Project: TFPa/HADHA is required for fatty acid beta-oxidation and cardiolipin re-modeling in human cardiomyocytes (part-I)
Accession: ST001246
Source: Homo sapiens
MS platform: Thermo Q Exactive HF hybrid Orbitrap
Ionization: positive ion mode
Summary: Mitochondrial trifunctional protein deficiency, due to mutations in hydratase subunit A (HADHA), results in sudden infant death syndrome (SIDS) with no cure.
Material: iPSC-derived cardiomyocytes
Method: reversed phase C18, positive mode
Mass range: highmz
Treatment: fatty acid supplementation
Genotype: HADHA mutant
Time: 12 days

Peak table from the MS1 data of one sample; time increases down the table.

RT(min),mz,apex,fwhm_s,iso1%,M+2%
4.43,1546.5710,4.5e4,4,-,-
4.43,1641.5243,4.5e4,4,-,-
4.43,1514.0156,4.4e4,5,-,-
4.43,1613.5378,4.4e4,5,-,-
4.43,1217.2724,4.3e4,4,-,-
4.43,1534.5710,4.2e4,4,-,-
4.43,1682.0233,4.2e4,2,-,-
4.43,1566.5672,4.1e4,3,-,-
4.43,1552.5541,4.1e4,2,-,-
4.43,1650.9905,4.1e4,6,-,-
4.43,1521.5706,4.0e4,4,136,-
4.43,1632.5247,4.0e4,3,-,-
4.43,1204.2718,3.9e4,3,91,-
4.43,1956.8333,3.8e4,6,-,-
4.43,1869.8582,3.7e4,1,-,-
4.44,1219.7233,1.1e5,3,67,-
4.44,1593.0263,1.1e5,2,63,96
4.44,1502.0420,7.3e4,3,82,-
4.44,1504.0805,5.6e4,3,-,-
4.44,1893.8461,4.2e4,2,96,-
4.44,1556.5587,4.1e4,3,99,105
4.44,1908.8550,4.1e4,3,-,-
4.44,1920.8301,4.0e4,3,-,-
4.44,1589.5342,3.9e4,3,-,-
4.44,1929.8381,3.8e4,3,110,-
4.44,1586.5325,3.7e4,3,109,-
4.44,1521.1022,3.1e5,3,92,42
4.44,1529.0554,1.2e5,3,84,60
4.44,1551.0598,1.2e5,4,94,-
4.44,1579.0777,1.1e5,3,90,-
4.44,1545.0144,7.4e4,3,-,-
4.44,1556.0836,7.2e4,4,93,-
4.44,1577.0636,6.1e4,3,-,-
4.44,1568.0328,5.8e4,2,94,-
4.44,1607.0111,5.5e4,5,-,-
4.44,1550.0397,5.4e4,4,-,-
4.44,1624.5360,5.0e4,5,-,-
4.44,1657.0211,4.5e4,4,95,-
4.44,1603.5418,4.5e4,2,-,-
4.44,1607.5355,4.4e4,4,-,-
4.44,1914.8495,4.2e4,2,-,-
4.44,1578.5563,4.2e4,4,88,-
4.44,1953.8176,4.0e4,2,91,-
4.44,1560.5640,3.9e4,5,-,-
4.44,1581.5413,3.8e4,2,84,-
4.44,1987.8142,3.8e4,3,-,-
4.44,1926.8392,3.7e4,3,112,-
4.44,1527.5681,3.7e4,3,157,-
4.44,1628.5346,3.7e4,2,-,-
4.44,1517.5729,3.7e4,1,-,-
4.44,1449.1013,4.8e5,3,89,42
4.44,1482.0514,4.4e5,4,-,-
4.44,1499.1172,4.1e5,3,80,-
4.44,1539.1005,1.5e5,2,-,-
4.44,1445.0670,7.0e4,3,74,-
4.44,1553.5627,5.4e4,3,-,-
4.44,1523.0150,4.9e4,4,122,-
4.44,1937.8381,4.7e4,4,-,-
4.44,1690.9868,4.3e4,5,86,-
4.44,1674.9909,4.0e4,4,-,-
4.44,1536.5670,4.0e4,1,-,-
4.44,1995.8206,3.9e4,5,-,-
4.44,1217.7777,3.9e4,4,-,-
4.44,1614.5393,3.9e4,6,-,-
4.44,1889.8439,3.9e4,1,-,-
4.44,1562.5496,3.9e4,4,133,83
4.44,1704.9769,3.8e4,2,-,-
4.45,1533.5610,4.7e4,3,-,-
4.45,1963.8241,4.4e4,2,-,-
4.45,1910.8566,4.1e4,4,-,-
4.45,1479.0658,3.9e4,3,-,-
4.45,1626.9831,3.9e4,3,-,-
4.45,1471.0844,4.5e5,3,91,46
4.45,1438.1358,8.3e4,3,110,55
4.45,1653.0082,5.3e4,8,-,-
4.45,1501.0278,4.6e4,4,-,-
4.45,1547.5687,4.3e4,4,91,-
4.45,1977.8198,4.1e4,3,-,-
4.45,1940.8240,4.0e4,2,-,-
4.45,1919.8357,3.8e4,3,103,-
4.45,1946.8419,3.7e4,4,98,-
4.45,1581.0554,7.3e4,3,-,-
4.45,1517.0710,6.1e4,3,128,-
4.45,1557.0587,5.8e4,3,-,-
4.45,1585.5589,5.3e4,5,-,-
4.45,1493.0463,5.1e4,4,-,-
4.45,1546.0115,5.1e4,5,-,-
4.45,1565.5670,4.6e4,3,-,-
4.45,1559.5614,4.4e4,4,-,-
4.45,1555.5619,4.3e4,3,-,-
4.45,1515.5796,4.2e4,3,-,-
4.45,1957.8352,4.1e4,3,80,-
4.45,1603.9882,3.9e4,3,-,-
4.45,1970.8459,3.7e4,2,84,-
4.45,1651.5228,3.7e4,2,-,-
4.45,1678.0026,3.7e4,4,-,-
4.46,1543.0696,5.0e4,5,-,-
4.46,1632.0165,4.4e4,5,-,-
4.46,1488.0931,3.6e5,4,37,-
4.46,1475.1184,1.7e5,3,94,42
4.46,1275.7558,1.5e5,3,69,34
4.46,1611.0168,8.3e4,5,-,-
4.46,1394.0578,7.2e4,2,88,-
4.46,1640.9922,5.1e4,2,-,-
4.46,1209.2834,4.8e4,3,79,-
4.46,1976.8172,4.2e4,6,-,-
4.46,1505.0918,4.1e4,3,-,-
4.46,1524.1015,4.0e4,3,-,-
4.46,1571.5591,4.0e4,5,82,-
4.46,1615.5339,3.8e4,4,214,-
4.46,1934.8464,3.8e4,3,-,-
4.46,1687.9723,3.8e4,1,-,-
4.46,1964.8224,3.8e4,4,-,-
4.46,1928.8581,3.7e4,2,-,-
4.46,1949.8200,3.7e4,4,-,-
4.46,1911.8386,3.7e4,3,-,-
4.46,1537.5465,3.6e4,3,-,-
4.46,1508.0690,3.1e5,4,81,-
4.46,1525.1388,2.2e5,2,82,40
4.46,1547.1200,2.1e5,2,89,46
4.46,1497.1023,1.8e5,3,91,-
4.46,1566.0561,8.8e4,6,94,-
4.46,1555.0743,8.1e4,4,-,-
4.46,1618.0372,7.7e4,7,-,-
4.46,1253.7791,5.7e4,4,81,67
4.46,1444.0683,4.5e4,3,-,-
4.46,1923.8388,4.5e4,2,-,-
4.46,1574.5501,4.2e4,4,101,-
4.46,1535.5674,4.2e4,3,-,-
4.46,1952.8417,4.1e4,3,83,-
4.46,1972.8188,3.7e4,5,-,-
4.47,1608.1061,2.2e5,2,74,-
4.47,1617.0689,8.1e4,2,-,-
4.47,1605.0914,6.4e4,4,75,-
4.47,1470.0901,5.9e4,4,-,-
4.47,1940.8547,4.7e4,4,-,-
4.47,1257.7867,3.8e4,7,-,-
4.47,1959.8255,3.7e4,5,-,-
4.47,1612.1382,4.6e5,2,96,47
4.47,1584.1072,2.6e5,2,-,-
4.47,1634.1066,1.3e5,2,105,52
4.47,1592.0651,7.6e4,2,-,-
4.47,1540.1028,6.8e4,2,-,-
4.47,1634.9997,5.0e4,2,-,-
4.47,1519.0578,4.6e4,2,-,-
4.47,1573.5672,4.4e4,4,-,-
4.47,1652.0005,4.2e4,7,-,-
4.47,1961.8603,4.0e4,2,-,-
4.47,1222.7962,3.8e4,2,92,-
4.47,1490.0121,3.8e4,2,-,-
4.47,1717.0044,3.8e4,2,-,-
4.47,1215.7692,3.7e4,3,90,-
4.48,1713.0809,5.3e4,3,74,-
4.48,1515.0959,5.1e4,3,-,-
4.48,1675.9991,4.6e4,7,95,-
4.48,1682.0463,4.5e4,1,-,-
4.48,1639.0722,8.2e4,7,-,-
4.48,1643.0611,6.6e4,2,97,-
4.48,1546.0820,4.5e4,3,-,-
4.48,1517.0452,4.5e4,3,-,-
4.48,1711.0701,3.9e4,3,-,-
4.48,1256.7882,3.7e4,2,-,-
4.48,1649.0708,7.5e4,4,83,48
4.48,1689.0822,4.8e4,4,102,75
4.48,1468.0367,4.4e4,2,78,-
4.48,1673.0454,4.1e4,3,-,-
4.48,1342.4032,3.9e4,3,-,-
4.48,1711.9589,3.9e4,3,-,-
4.48,1252.7804,3.8e4,3,-,-
4.48,1279.7645,3.8e4,4,95,-
4.48,1244.7916,3.6e4,4,-,-
4.49,1585.1095,2.7e5,3,-,-
4.49,1514.1137,1.4e5,3,40,-
4.49,1544.0764,7.9e4,3,84,-
4.49,1516.0404,6.1e4,4,-,-
4.49,1588.0116,5.8e4,2,-,-
4.49,1494.0563,4.8e4,6,80,-
4.49,1340.8994,4.4e4,3,168,-
4.49,1529.0778,4.2e4,3,-,-
4.49,1703.0256,4.2e4,1,-,-
4.49,1694.0568,4.1e4,3,86,-
4.49,1688.9738,3.9e4,4,-,-
4.49,1678.0207,3.9e4,5,-,-
4.49,1951.8550,3.8e4,3,-,-
4.49,1712.0709,3.8e4,2,-,-
4.49,1715.0028,4.0e4,2,81,-
4.49,1671.0556,4.0e4,2,-,-
4.49,1752.9821,3.8e4,1,-,-
4.49,1710.9581,3.7e4,3,-,-
4.50,1577.0807,1.1e5,4,80,-
4.50,1627.0879,9.3e4,6,68,-
4.50,1653.1026,5.5e4,3,62,-
4.50,1555.1000,5.2e4,2,-,-
4.50,1599.0617,9.2e4,7,92,-
4.50,1625.0856,7.7e4,2,-,-
4.50,1604.1037,7.3e4,3,-,-
4.50,1702.0262,3.7e4,2,-,-
4.51,1588.0307,4.4e4,1,-,-
4.55,1283.6765,5.9e4,3,79,61
4.55,1205.7425,4.5e5,3,33,-
4.55,1227.7237,1.2e5,3,27,-
4.55,1219.7022,8.9e4,3,64,-
4.56,1225.7185,4.6e5,3,73,-
4.56,1550.1160,3.8e4,3,-,-
4.57,1252.7605,1.1e5,2,-,-
4.58,1251.7576,1.6e5,2,-,-
4.58,1230.7782,3.9e4,2,67,-
4.58,1603.0977,1.2e5,2,74,31
4.58,1579.0985,1.2e5,1,77,-
4.58,1590.1528,9.7e4,2,-,-
4.58,1601.0812,9.1e4,1,74,-
4.58,1559.0909,7.3e4,1,-,-
4.58,1511.0717,6.7e4,1,-,-
4.58,1626.0865,6.3e4,1,-,-
4.58,1253.7649,5.4e4,2,-,-
4.58,1566.0416,4.5e4,1,-,-
4.58,1629.0070,3.8e4,1,-,-
4.58,1595.0546,6.3e4,1,-,-
4.58,1616.0420,5.4e4,1,-,-
4.58,1619.0471,4.3e4,1,-,-
4.58,1978.2830,4.0e4,1,105,-
4.58,1527.0587,2.5e5,1,91,73
4.58,1534.0836,1.9e5,2,-,-
4.58,1553.0759,1.5e5,1,85,-
4.58,1549.0409,1.4e5,1,95,-
4.58,1565.1410,1.3e5,3,-,-
4.58,1546.0871,7.2e4,1,-,-
4.58,1327.4223,6.7e4,1,-,-
4.59,1462.0649,5.0e5,1,53,-
4.59,1612.1303,3.5e5,2,-,-
4.59,1506.0838,3.5e5,1,-,-
4.59,1586.1127,3.3e5,2,85,-
4.59,1494.0911,2.7e5,1,81,73
4.59,1448.0686,2.5e5,1,103,60
4.59,1827.8910,2.3e5,2,-,-
4.59,1517.0610,2.3e5,1,-,-
4.59,1499.0874,2.0e5,1,-,-
4.59,1504.0938,2.0e5,1,-,-
4.59,1488.5852,1.7e5,1,115,-
4.59,1884.3138,1.6e5,1,-,-
4.59,1615.1428,1.5e5,1,-,-
4.59,1551.1078,1.4e5,2,-,-
4.59,1638.1489,1.4e5,1,75,-
4.59,1519.0733,1.4e5,1,-,-
4.59,1831.8909,1.2e5,2,-,-
4.59,1581.1134,1.2e5,2,95,-
4.59,1907.3032,1.2e5,1,-,-
4.59,1504.5834,1.2e5,1,286,-
4.59,1521.0832,1.2e5,1,-,-
4.59,1495.5856,1.1e5,2,186,-
4.59,1491.5851,1.0e5,1,-,-
4.59,1497.5865,1.0e5,1,-,-
4.59,1548.0785,1.0e5,1,-,-
4.59,1316.4293,1.0e5,1,89,-
4.59,1584.0920,9.1e4,1,-,-
4.59,1635.1012,8.6e4,2,-,-
4.59,1882.8735,8.1e4,2,-,-
4.59,1928.8208,6.8e4,1,-,-
4.60,1471.1135,4.5e5,2,92,48
4.60,1475.0942,3.9e5,3,93,-
4.60,1491.0932,2.9e5,4,-,-
4.60,1459.5972,2.1e5,2,-,-
4.60,1472.5978,1.8e5,2,120,-
4.60,1482.6054,1.3e5,2,-,-
4.60,1477.5960,1.2e5,1,-,-
4.60,1452.0967,1.2e5,2,-,-
4.60,1835.8797,1.1e5,2,-,-
4.60,1836.3800,8.7e4,6,-,-
4.61,1484.1185,4.9e5,5,-,-
4.61,1441.6054,2.9e5,2,220,-
4.61,1808.8927,2.5e5,2,103,-
4.61,1809.3981,2.3e5,3,114,-
4.61,1823.8825,1.8e5,5,60,-
4.61,1822.3820,1.7e5,5,-,-
4.61,1820.3893,1.7e5,3,-,-
4.61,1798.8899,1.3e5,4,185,-
4.61,1797.4035,1.3e5,4,-,-
4.61,1462.6022,1.2e5,4,-,-
4.61,1832.3882,1.1e5,5,-,-
4.61,1813.3884,1.1e5,4,-,-
4.61,1436.6114,1.1e5,3,-,-
4.61,1257.7850,9.7e4,2,-,-
4.61,1438.6011,9.4e4,4,-,-
4.61,1406.4041,4.8e5,4,84,-
4.61,1455.6126,4.1e5,6,52,82
4.61,1498.1353,3.8e5,3,47,-
4.61,1391.1024,3.2e5,3,-,-
4.61,1793.3935,3.2e5,2,133,-
4.61,1663.3176,2.7e5,4,-,-
4.61,1896.8348,2.6e5,3,100,-
4.61,1778.9063,2.3e5,3,342,-
4.61,1788.9028,2.3e5,3,64,42
4.61,1815.3898,2.2e5,4,-,-
4.61,1804.3931,2.0e5,4,113,-
4.61,1434.3134,1.8e5,2,-,-
4.61,1817.3855,1.8e5,4,-,-
4.61,1820.8948,1.5e5,5,-,-
4.61,1446.5778,1.3e5,4,-,-
4.61,1441.0729,1.2e5,4,-,-
4.61,1825.3852,1.1e5,3,-,-
4.61,1393.1089,9.9e4,4,-,-
4.62,1406.8809,3.8e5,3,-,-
4.62,1897.1694,2.8e5,4,64,-
4.62,1811.3870,2.2e5,4,-,-
4.63,1405.1360,2.1e5,3,-,-
4.63,1663.6472,1.9e5,3,-,-
4.64,1444.6204,4.7e5,4,-,-
4.64,1778.4067,3.3e5,4,-,-
4.64,1785.8990,3.1e5,4,-,-
4.64,1419.6388,3.1e5,4,-,-
4.64,1760.4327,2.3e5,3,-,-
4.64,1427.1257,2.3e5,6,-,-
4.64,1792.8901,2.0e5,4,-,-
4.64,1788.3985,2.0e5,3,-,-
4.64,1821.8897,1.8e5,6,-,-
4.64,1849.4031,1.8e5,2,-,-
4.64,1407.4624,1.8e5,4,-,-
4.65,1454.6112,3.8e5,5,-,-
4.65,1897.5024,2.6e5,4,-,-
4.65,1662.9779,2.6e5,4,-,-
4.65,1452.1144,2.5e5,3,91,-
4.65,1860.9043,2.4e5,3,106,-
4.65,1808.4023,2.4e5,4,-,-
4.65,1807.8989,2.3e5,5,-,-
4.65,1437.6210,2.0e5,2,-,-
4.65,1796.9050,1.9e5,4,91,-
4.66,1803.8931,1.4e5,4,-,-
4.66,1819.3863,1.4e5,5,-,-
4.66,1871.8959,1.3e5,2,190,-
4.67,1493.1328,3.5e5,3,95,56
4.67,1457.6105,3.4e5,2,78,-
4.67,1470.1203,2.9e5,2,-,-
4.67,1528.0927,2.2e5,2,78,-
4.67,1467.6204,1.9e5,2,285,-
4.67,1470.6069,1.8e5,2,-,-
4.67,1845.8860,1.2e5,2,-,-
4.67,1472.6025,9.2e4,2,-,-
4.67,1862.3844,8.6e4,3,-,-
4.67,1531.1133,4.3e5,2,-,-
4.67,1634.0927,1.7e5,2,101,78
4.67,1520.6118,1.6e5,1,180,-
4.67,1532.5977,1.3e5,2,-,-
4.67,1481.5988,1.0e5,2,-,-
4.68,1556.1223,2.1e5,2,89,-
4.68,1495.6024,1.9e5,2,-,-
4.68,1526.1062,1.6e5,3,-,-
4.68,1572.1193,1.6e5,2,63,-
4.68,1482.6000,1.6e5,2,108,-
4.68,1584.0909,1.4e5,2,-,-
4.68,1610.1097,1.3e5,2,-,-
4.68,1639.1359,9.0e4,2,-,-
4.68,1888.8674,7.6e4,3,-,-
4.68,1574.5753,6.9e4,3,104,-
4.69,1560.0937,4.8e5,2,90,-
4.69,1500.1014,3.7e5,6,-,-
4.69,1478.0664,3.2e5,2,89,-
4.69,1586.1102,3.0e5,2,-,-
4.69,1547.1085,2.9e5,3,69,-
4.69,1522.1012,2.6e5,3,-,-
4.69,1523.0862,2.4e5,3,72,-
4.69,1550.1004,1.4e5,3,-,-
4.69,1498.5826,1.2e5,3,163,-
4.69,1508.5951,1.1e5,2,-,-
4.69,1693.1178,1.1e5,2,-,-
4.69,1524.5798,1.1e5,2,-,-
4.69,1547.5881,1.0e5,3,197,-
4.69,1925.8570,9.2e4,2,-,-
4.69,1501.5553,7.2e4,2,-,-
4.69,1516.5500,6.9e4,4,-,-
4.69,1273.7963,5.4e4,3,-,-
4.70,1450.0877,2.6e5,4,92,-
4.70,1493.0306,2.5e5,2,-,-
4.70,1233.7822,2.5e5,3,64,37
4.70,1492.0065,2.2e5,2,-,-
4.70,1472.5735,2.1e5,2,186,-
4.70,1461.5673,1.8e5,2,87,-
4.70,1423.0689,1.7e5,2,99,-
4.70,1669.1267,1.7e5,3,84,-
4.70,1485.5811,1.4e5,3,100,100
4.70,1517.0330,1.3e5,2,-,-
4.70,1640.0599,1.2e5,2,-,-
4.70,1549.5665,1.2e5,3,86,-
4.70,1928.3327,8.8e4,2,-,-
4.70,1865.8573,7.6e4,2,-,-
4.70,1969.8338,7.0e4,3,-,-
4.70,1586.5730,6.5e4,2,-,-
4.70,1615.0611,3.3e5,3,101,65
4.70,1643.1039,3.0e5,3,-,-
4.70,1434.5552,2.1e5,2,85,-
4.70,1447.0663,2.0e5,3,94,-
4.70,1664.0781,1.7e5,2,93,50
4.70,1638.0551,1.7e5,2,-,-
4.70,1537.5744,1.4e5,2,-,-
4.70,1489.5412,9.6e4,2,-,-
4.70,1540.5528,8.9e4,3,-,-
4.70,1527.0377,8.5e4,4,-,-
4.71,1641.0874,4.1e5,3,-,-
4.71,1541.0318,1.8e5,3,-,-
4.71,1367.0561,9.7e4,2,71,-
4.71,1463.1876,5.3e4,2,-,-
